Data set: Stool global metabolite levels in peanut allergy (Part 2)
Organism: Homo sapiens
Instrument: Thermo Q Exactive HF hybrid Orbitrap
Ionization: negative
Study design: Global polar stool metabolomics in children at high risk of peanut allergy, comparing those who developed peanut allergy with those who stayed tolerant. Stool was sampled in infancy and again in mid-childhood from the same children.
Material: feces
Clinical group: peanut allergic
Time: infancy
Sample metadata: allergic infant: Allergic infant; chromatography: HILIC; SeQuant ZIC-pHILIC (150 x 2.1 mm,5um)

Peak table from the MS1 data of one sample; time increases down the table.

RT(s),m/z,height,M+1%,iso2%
660,176.0559,1.4e5,-,-
660,119.0342,1.1e5,-,-
660,292.1038,8.3e4,-,-
660,151.0394,7.4e4,-,-
660,121.0499,6.2e4,-,-
660,131.0707,6.0e4,-,-
660,224.0559,5.1e4,-,-
662,166.0538,1.1e5,-,-
662,189.0627,1.0e5,-,-
662,171.0059,7.0e4,-,-
662,123.9013,4.7e4,-,-
662,199.0219,4.7e4,-,-
662,202.0354,4.6e4,-,-
662,176.9985,4.4e4,-,-
662,98.0237,4.1e4,-,-
663,318.0957,2.8e5,10,-
663,195.1000,2.3e5,-,-
663,177.0821,7.5e4,-,-
663,248.0773,7.2e4,-,-
663,334.1259,5.8e4,-,-
663,159.0656,4.3e4,-,-
665,115.0757,1.1e5,-,-
665,111.0192,5.9e4,-,-
665,177.0224,5.8e4,-,-
666,135.0443,5.8e4,-,-
667,73.0284,2.2e5,-,-
667,114.0552,1.2e5,-,-
667,357.1038,9.0e4,-,-
667,117.0185,5.7e4,-,-
669,173.0451,2.8e5,8,-
669,96.9687,1.6e5,-,-
669,216.0510,1.5e5,-,-
669,149.0448,1.0e5,-,-
669,87.0077,9.0e4,-,-
669,203.0668,8.6e4,-,-
669,196.0280,6.9e4,-,-
669,300.0396,6.2e4,-,-
669,117.0548,5.8e4,-,-
669,377.1297,5.1e4,-,-
669,92.0205,4.8e4,-,-
670,531.1248,1.9e5,23,-
670,265.0585,1.8e5,21,-
670,203.0557,1.6e5,-,-
670,88.0541,1.6e5,-,-
670,235.0457,1.5e5,-,-
670,88.0241,1.2e5,-,-
670,189.0767,6.6e4,-,-
670,145.0500,5.8e4,-,-
670,259.0573,4.6e4,-,-
670,389.1299,4.6e4,-,-
671,276.1088,2.8e5,15,-
671,163.0243,2.7e5,-,-
671,304.9973,2.3e5,-,-
671,247.0457,1.0e5,-,-
671,92.0465,8.0e4,-,-
671,197.0449,7.2e4,-,-
671,272.0623,7.1e4,-,-
671,135.0445,6.1e4,-,-
671,115.0392,5.4e4,-,-
671,91.0389,5.0e4,-,-
673,115.0756,9.7e4,-,-
673,143.0708,9.5e4,-,-
673,274.0778,9.2e4,-,-
673,227.1142,7.3e4,-,-
673,201.0877,6.4e4,-,-
673,89.0385,6.3e4,-,-
673,231.0512,6.0e4,-,-
673,345.0821,4.5e4,-,-
674,71.0127,3.0e5,-,-
674,149.0449,1.0e5,-,-
674,133.0135,1.0e5,-,-
674,180.0591,8.7e4,-,-
674,92.0462,7.9e4,-,-
674,227.1149,7.8e4,-,-
674,677.2139,6.9e4,34,-
674,275.0886,6.7e4,-,-
674,273.0616,5.8e4,-,-
674,131.0707,5.6e4,-,-
674,248.0233,4.8e4,-,-
674,258.0617,4.5e4,-,-
676,119.0342,2.0e5,-,-
676,143.0343,1.7e5,-,-
676,88.0545,1.4e5,-,-
676,88.0246,1.2e5,-,-
676,359.1192,1.1e5,-,-
676,117.0186,5.4e4,-,-
676,111.0191,5.3e4,-,-
676,123.9013,4.7e4,-,-
676,127.0506,4.1e4,-,-
677,90.0267,8.2e4,-,-
677,192.9870,7.4e4,-,-
677,233.0662,5.5e4,-,-
677,157.0501,4.9e4,-,-
677,190.0172,4.8e4,-,-
677,129.0550,4.5e4,-,-
677,215.1143,4.3e4,-,-
679,129.0548,5.9e4,-,-
679,250.0388,5.9e4,-,-
679,89.0083,5.7e4,-,-
679,225.0612,5.4e4,-,-
679,151.0394,5.3e4,-,-
679,153.0162,5.1e4,-,-
680,141.0162,8.8e4,-,-
680,101.0597,6.2e4,-,-
680,431.1042,5.3e4,-,-
680,117.0548,5.3e4,-,-
680,197.0454,5.3e4,-,-
680,142.0502,4.2e4,-,-
681,166.0537,1.2e5,-,-
681,347.0983,1.1e5,-,-
681,115.0755,1.0e5,-,-
681,199.0244,8.0e4,-,-
681,95.9790,7.6e4,-,-
681,189.0528,6.7e4,-,-
681,500.1618,6.2e4,-,-
681,220.0281,6.0e4,-,-
681,368.1196,5.4e4,-,-
681,174.9855,5.1e4,-,-
683,128.0345,3.0e5,-,-
683,426.1251,1.9e5,20,-
683,102.0551,1.2e5,-,-
683,114.0552,1.1e5,-,-
683,267.0987,8.8e4,-,-
683,121.0499,7.2e4,-,-
683,111.0191,7.1e4,-,-
683,187.4454,5.5e4,-,-
683,242.0778,5.4e4,-,-
683,231.0620,5.4e4,-,-
683,204.0873,4.6e4,-,-
683,304.0707,4.6e4,-,-
683,313.0712,4.4e4,-,-
684,145.0499,1.6e5,-,-
684,170.0453,1.5e5,-,-
684,93.5235,1.4e5,-,-
684,354.1040,6.1e4,-,-
684,89.0387,5.8e4,-,-
684,103.0391,5.4e4,-,-
684,304.0494,4.7e4,-,-
684,436.1124,4.6e4,-,-
684,233.1026,4.5e4,-,-
684,195.1006,4.4e4,-,-
685,144.0659,2.9e5,-,-
685,219.0506,1.5e5,-,-
685,377.1201,1.4e5,-,-
685,210.0376,1.2e5,-,-
685,151.0393,9.2e4,-,-
685,239.0770,6.4e4,-,-
685,126.0022,6.3e4,-,-
685,188.6695,5.6e4,-,-
685,131.0706,5.4e4,-,-
685,206.0667,4.3e4,-,-
685,74.9926,4.3e4,-,-
686,209.0451,1.5e5,7,-
686,291.0721,1.3e5,-,-
686,115.0756,8.2e4,-,-
686,385.1349,7.6e4,-,-
686,362.0762,6.3e4,-,-
686,98.0236,4.6e4,-,-
688,126.0025,5.2e4,-,-
688,231.0983,4.2e4,-,-
689,127.0757,1.3e5,-,-
689,145.0614,9.5e4,-,-
689,96.9762,5.2e4,-,-
689,121.0499,4.6e4,-,-
689,133.0136,4.6e4,-,-
689,91.0389,4.5e4,-,-
689,195.0294,4.2e4,-,-
690,261.0726,1.3e5,-,-
690,155.0708,6.8e4,-,-
690,257.0664,4.1e4,-,-
692,187.0358,5.6e4,-,-
692,92.0206,5.6e4,-,-
692,115.0392,5.5e4,-,-
693,183.0296,2.4e5,7,-
693,115.0755,8.3e4,-,-
693,223.1084,5.9e4,-,-
693,268.0861,5.5e4,-,-
693,265.0828,4.4e4,-,-
693,117.0549,4.3e4,-,-
693,119.0342,4.3e4,-,-
693,145.0501,4.2e4,-,-
696,95.9792,1.5e5,15,-
696,211.0244,1.1e5,-,-
696,96.9764,7.5e4,-,-
696,178.0433,4.9e4,-,-
699,349.0538,6.2e4,-,-
699,122.0017,5.3e4,-,-
699,201.0590,5.1e4,-,-
699,326.1089,4.3e4,-,-
700,245.0123,2.2e5,9,-
700,297.0615,1.3e5,20,-
700,291.0485,9.6e4,-,-
700,240.0511,8.4e4,-,-
700,215.0555,7.9e4,-,-
700,250.0930,5.5e4,-,-
700,117.0546,5.1e4,-,-
700,131.0454,4.8e4,-,-
700,248.0232,4.6e4,-,-
702,173.0563,1.9e5,-,-
702,95.9792,1.2e5,-,-
